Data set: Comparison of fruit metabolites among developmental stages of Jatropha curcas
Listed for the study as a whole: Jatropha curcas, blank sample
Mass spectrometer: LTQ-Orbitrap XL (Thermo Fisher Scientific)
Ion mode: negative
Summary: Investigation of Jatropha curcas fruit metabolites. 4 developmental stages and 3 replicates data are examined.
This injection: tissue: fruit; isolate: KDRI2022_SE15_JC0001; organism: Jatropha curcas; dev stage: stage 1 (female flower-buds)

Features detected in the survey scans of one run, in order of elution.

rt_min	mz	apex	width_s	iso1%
5.89	663.198	2.1e5	12	32
5.89	126.944	1.8e5	10	-
5.89	171.006	1.7e5	22	-
5.89	377.964	1.6e5	8	-
5.89	613.138	1.5e5	10	-
5.89	257.054	1.4e5	10	-
5.89	755.209	1.4e5	7	-
5.89	434.037	1.4e5	8	-
5.92	299.025	9.5e5	12	7
5.92	305.064	5.2e5	10	-
5.92	1003.298	4.5e5	8	33
5.92	419.067	3.7e5	7	-
5.92	340.088	3.0e5	7	-
5.92	272.054	2.9e5	7	-
5.92	391.064	2.5e5	8	-
5.92	711.183	2.5e5	7	-
5.92	336.981	2.4e5	12	-
5.92	857.240	2.0e5	7	-
5.92	517.140	1.9e5	8	-
5.92	537.122	1.8e5	13	-
5.92	370.031	1.4e5	7	-
5.95	371.083	8.7e5	10	11
5.95	329.072	8.6e5	8	-
5.95	290.064	4.9e5	10	-
5.95	275.054	3.5e5	10	-
5.95	283.030	2.6e5	8	-
5.95	380.059	2.5e5	7	-
5.95	792.217	2.1e5	5	-
5.95	398.098	1.6e5	10	-
5.95	784.235	1.6e5	7	-
5.97	354.109	1.2e6	8	-
5.97	174.046	1.0e6	8	-
5.97	325.125	8.9e5	13	11
5.97	356.106	7.6e5	8	-
5.97	694.240	6.0e5	11	25
5.97	176.043	5.6e5	8	-
5.97	640.222	5.3e5	10	22
5.97	402.125	5.2e5	8	21
5.97	405.088	3.8e5	13	10
5.97	416.109	3.6e5	6	-
5.97	236.046	3.3e5	7	-
5.97	547.204	2.7e5	6	-
5.97	118.051	2.0e5	13	-
5.97	539.138	1.8e5	15	-
5.97	236.041	1.6e5	7	-
5.97	493.185	1.5e5	6	-
5.97	475.177	1.4e5	7	-
6.00	408.127	4.8e5	10	12
6.00	217.037	2.6e5	16	-
6.00	549.200	1.8e5	6	40
6.00	334.127	1.7e5	10	-
6.00	364.138	1.7e5	6	-
6.00	673.248	1.4e5	6	-
6.00	184.074	1.4e5	6	-
6.03	388.146	8.3e5	10	11
6.03	339.141	6.4e5	8	-
6.03	285.122	2.3e5	6	-
6.03	215.029	2.0e5	6	-
6.03	338.157	1.9e5	10	-
6.03	557.232	1.6e5	6	-
6.03	494.209	1.6e5	6	-
6.05	395.096	1.1e6	18	-
6.05	391.109	1.1e6	10	13
6.05	238.093	8.3e5	10	9
6.05	291.048	5.0e5	13	-
6.05	397.093	3.1e5	18	-
6.05	269.042	2.8e5	16	-
6.05	418.156	1.5e5	10	-
6.08	271.067	5.7e5	10	-
6.08	346.091	3.0e5	8	-
6.08	325.077	2.5e5	16	-
6.08	217.048	2.2e5	10	-
6.08	580.209	2.1e5	13	-
6.08	488.162	2.1e5	13	-
6.08	430.156	1.8e5	10	-
6.08	260.980	1.6e5	13	-
6.11	299.062	1.1e6	16	8
6.11	611.203	9.3e5	8	22
6.11	405.125	8.6e5	13	14
6.11	562.198	5.4e5	8	22
6.11	654.246	5.1e5	6	26
6.11	327.057	4.8e5	20	11
6.11	537.167	3.3e5	15	20
6.11	269.046	2.8e5	11	-
6.11	435.135	2.7e5	10	-
6.11	625.182	2.2e5	8	-
6.11	503.161	1.9e5	16	21
6.11	247.040	1.8e5	16	-
6.11	215.029	1.7e5	11	-
6.11	644.217	1.4e5	8	-
6.11	133.014	1.4e5	23	-
6.14	513.122	1.3e6	10	14
6.14	681.209	1.0e6	15	24
6.14	917.298	7.0e5	8	43
6.14	433.119	6.6e5	11	12
6.14	119.035	6.0e5	21	-
6.14	415.145	4.0e5	8	15
6.14	764.255	2.1e5	8	-
6.14	867.274	1.9e5	6	-
6.14	225.056	1.9e5	21	-
